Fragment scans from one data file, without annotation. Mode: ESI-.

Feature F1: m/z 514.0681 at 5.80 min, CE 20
main peaks: [212.0023]
other peaks: [301.8985]

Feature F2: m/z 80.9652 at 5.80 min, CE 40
main peaks: [63.9623 / 80.9650]
other peaks: [78.9587]

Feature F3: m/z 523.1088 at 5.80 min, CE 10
main peaks: [365.0492]
other peaks: [523.1096]

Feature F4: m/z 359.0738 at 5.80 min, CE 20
main peaks: [157.0505 / 359.0738]
other peaks: [113.0243 / 179.0325 / 339.0669]

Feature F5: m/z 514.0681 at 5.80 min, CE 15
main peaks: [212.0023]
other peaks: [301.8985]

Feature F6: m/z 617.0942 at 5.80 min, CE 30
main peaks: [206.0685 / 212.0024 / 382.1008]
other peaks: [115.0036 / 134.0471 / 233.9845 / 250.0585 / 266.0897]

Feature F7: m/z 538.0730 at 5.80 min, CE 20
main peaks: [212.0024]
other peaks: [291.9594]

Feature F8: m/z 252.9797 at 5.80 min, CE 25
main peaks: [226.9996]
other peaks: [121.0294 / 124.0403 / 145.0270 / 161.0218 / 163.0376 / 185.9992 / 187.0070 / 208.9890 / 213.0082 / 252.9791]

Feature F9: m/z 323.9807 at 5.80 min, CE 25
main peaks: [212.0024 / 233.9844]
other peaks: [79.9572 / 80.9651 / 102.9470 / 131.0376 / 135.0449 / 146.0247 / 150.0420 / 170.0222 / 188.0330 / 192.9125 / 193.0356 / 244.0983]

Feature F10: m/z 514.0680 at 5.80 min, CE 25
main peaks: [212.0023]
other peaks: [301.8985]

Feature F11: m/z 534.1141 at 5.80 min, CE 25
main peaks: [96.9589]

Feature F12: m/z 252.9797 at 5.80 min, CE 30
main peaks: [121.0294 / 163.0376 / 185.9992 / 187.0070 / 226.9996]
other peaks: [79.9572 / 94.0297 / 123.0448 / 124.0403 / 145.0276 / 157.9843 / 161.0220 / 208.9890 / 252.9788]

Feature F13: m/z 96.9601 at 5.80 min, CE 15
main peaks: [96.9600]
other peaks: [78.9590]

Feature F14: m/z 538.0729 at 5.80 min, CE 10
main peaks: [212.0023]
other peaks: [291.9593 / 425.0122]

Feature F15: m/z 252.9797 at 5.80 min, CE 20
main peaks: [226.9996 / 252.9790]
other peaks: [121.0293 / 124.0402 / 163.0376 / 185.9992 / 187.0070 / 208.9896]

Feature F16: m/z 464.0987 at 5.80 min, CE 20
main peaks: [96.9591]

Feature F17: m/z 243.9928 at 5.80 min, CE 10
main peaks: [243.9924]
other peaks: [164.0352]

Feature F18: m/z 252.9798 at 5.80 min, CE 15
main peaks: [226.9997 / 252.9791]
other peaks: [179.0326 / 187.0071 / 208.9893 / 213.0082 / 235.0593]

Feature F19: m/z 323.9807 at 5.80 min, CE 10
main peaks: [212.0024 / 233.9844 / 323.9801]

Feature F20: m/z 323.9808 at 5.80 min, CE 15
main peaks: [212.0024 / 233.9844]
other peaks: [282.0846 / 323.9810]

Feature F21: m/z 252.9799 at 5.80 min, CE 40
main peaks: [121.0294 / 185.9992]
other peaks: [79.9572 / 94.0297 / 106.0423 / 124.0403 / 145.0269 / 155.9888 / 157.9843 / 161.0220 / 163.0376 / 187.0072 / 208.9890 / 226.9996]

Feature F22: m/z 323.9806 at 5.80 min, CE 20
main peaks: [212.0024 / 233.9844]
other peaks: [102.9470 / 131.0377 / 146.0247 / 192.9126 / 244.0986 / 282.0846 / 285.9093]

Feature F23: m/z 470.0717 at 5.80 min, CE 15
main peaks: [212.0023]
other peaks: [213.0060 / 291.9592]

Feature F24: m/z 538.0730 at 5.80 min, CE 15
main peaks: [212.0024]
other peaks: [291.9594 / 425.0122]

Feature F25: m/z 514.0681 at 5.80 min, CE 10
main peaks: [212.0024]
other peaks: [446.9941 / 514.0667]

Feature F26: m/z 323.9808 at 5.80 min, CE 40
main peaks: [79.9573 / 80.9651 / 102.9470 / 131.0376 / 212.0024]
other peaks: [120.9576 / 124.0074 / 132.0455 / 135.0451 / 136.9226 / 146.0247 / 150.0421 / 233.9844 / 244.0981]

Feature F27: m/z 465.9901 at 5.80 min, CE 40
main peaks: [107.0501 / 187.0070 / 212.0023 / 230.9969]
other peaks: [79.9572 / 80.9650 / 113.0241 / 132.0453 / 136.9226 / 138.9181 / 151.0398 / 213.0061 / 226.9996 / 252.9792]

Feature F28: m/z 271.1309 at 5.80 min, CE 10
main peaks: [271.1302]
other peaks: [203.0020 / 203.0324 / 207.9710 / 212.0023 / 213.0060 / 213.9978 / 226.9562 / 229.1196]

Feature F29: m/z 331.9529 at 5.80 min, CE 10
main peaks: [212.0023 / 331.9516]
other peaks: [96.9599 / 179.0324 / 267.9601 / 285.9261 / 314.1367]

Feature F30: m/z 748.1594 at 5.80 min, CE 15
main peaks: [382.1008]
other peaks: [212.0020 / 365.0492 / 404.0828 / 572.1251 / 580.1153]

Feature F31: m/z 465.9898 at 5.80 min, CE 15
main peaks: [212.0023 / 230.9968 / 465.9888]
other peaks: [213.0058 / 252.9789 / 267.9605 / 269.9553 / 270.9584 / 332.9361]

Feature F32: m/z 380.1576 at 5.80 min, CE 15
main peaks: [380.1564]
other peaks: [96.9599 / 113.0241 / 180.8897 / 212.0023 / 248.8770 / 311.9273 / 335.9251]

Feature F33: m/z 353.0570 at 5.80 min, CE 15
main peaks: [353.0553]
other peaks: [113.0238 / 157.0503 / 158.0821 / 179.0325 / 212.0023 / 213.0050 / 221.8469 / 244.9783 / 272.9401 / 273.9356 / 273.9771 / 306.8935 / 317.0777]

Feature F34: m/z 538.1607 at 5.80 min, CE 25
main peaks: [96.9586]
other peaks: [458.6898]

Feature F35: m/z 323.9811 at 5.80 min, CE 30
main peaks: [102.9470 / 131.0376 / 212.0023 / 233.9844]
other peaks: [79.9573 / 80.9651 / 120.9576 / 124.0072 / 132.0455 / 135.0450 / 146.0247 / 150.0421 / 188.0329 / 244.0983]

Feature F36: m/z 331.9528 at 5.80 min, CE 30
main peaks: [212.0023]
other peaks: [79.9572 / 80.9651 / 96.9599 / 132.0454 / 136.9226 / 154.8888]

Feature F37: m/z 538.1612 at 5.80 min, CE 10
main peaks: [96.9592]
other peaks: [538.1606]

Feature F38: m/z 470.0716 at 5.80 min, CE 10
main peaks: [212.0023]
other peaks: [291.9592 / 425.0125]

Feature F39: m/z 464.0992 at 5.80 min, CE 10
main peaks: [96.9596 / 464.0978]
other peaks: [366.1300 / 366.8006 / 374.8063]

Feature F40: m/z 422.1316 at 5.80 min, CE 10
main peaks: [422.1302]
other peaks: [96.9594 / 113.0233 / 175.0237]

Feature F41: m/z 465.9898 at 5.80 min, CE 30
main peaks: [212.0023 / 230.9970]
other peaks: [80.9651 / 107.0500 / 187.0070 / 213.0061 / 226.9997 / 252.9789]

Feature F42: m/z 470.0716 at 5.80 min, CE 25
main peaks: [212.0023]
other peaks: [213.0058]

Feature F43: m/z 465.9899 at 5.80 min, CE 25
main peaks: [212.0023 / 230.9969]
other peaks: [187.0070 / 213.0059 / 252.9789 / 465.9893]

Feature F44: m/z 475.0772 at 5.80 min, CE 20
main peaks: [96.9590]
other peaks: [216.9083 / 270.8279 / 352.8229 / 354.8193 / 355.8824 / 374.8052 / 376.8017 / 384.7609]

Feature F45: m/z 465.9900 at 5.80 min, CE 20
main peaks: [212.0023 / 230.9969]
other peaks: [213.0060 / 252.9789 / 332.9360 / 465.9888]

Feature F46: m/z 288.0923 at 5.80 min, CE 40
main peaks: [159.0484]
other peaks: [116.0716 / 214.0398 / 242.0348]

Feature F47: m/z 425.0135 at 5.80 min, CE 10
main peaks: [212.0023]
other peaks: [291.9593]

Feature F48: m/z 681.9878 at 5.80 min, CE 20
main peaks: [212.0024 / 446.9941]

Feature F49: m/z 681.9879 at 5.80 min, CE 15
main peaks: [446.9941]
other peaks: [212.0024]

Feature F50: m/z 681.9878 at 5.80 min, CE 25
main peaks: [212.0024 / 446.9942]

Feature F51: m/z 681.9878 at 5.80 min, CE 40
main peaks: [212.0024]
other peaks: [79.9572 / 80.9651]

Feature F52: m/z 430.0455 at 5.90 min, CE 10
main peaks: [430.0442]
other peaks: [195.0524 / 212.0024 / 339.9447]

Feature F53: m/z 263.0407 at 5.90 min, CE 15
main peaks: [195.0524]
other peaks: [263.0394]

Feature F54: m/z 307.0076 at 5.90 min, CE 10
main peaks: [307.0067]
other peaks: [195.0523 / 216.9304 / 217.0342]

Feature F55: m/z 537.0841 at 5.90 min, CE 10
main peaks: [212.0024]

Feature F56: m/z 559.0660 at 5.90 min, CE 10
main peaks: [212.0024 / 559.0640]

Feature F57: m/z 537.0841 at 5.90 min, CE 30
main peaks: [212.0023]
other peaks: [79.9572 / 80.9650]

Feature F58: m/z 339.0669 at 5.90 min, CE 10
main peaks: [339.0659]

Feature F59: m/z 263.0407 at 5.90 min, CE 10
main peaks: [195.0524]
other peaks: [263.0398]

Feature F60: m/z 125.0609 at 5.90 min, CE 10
main peaks: [125.0607]
other peaks: [96.9600]

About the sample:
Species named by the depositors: Homo sapiens
Study: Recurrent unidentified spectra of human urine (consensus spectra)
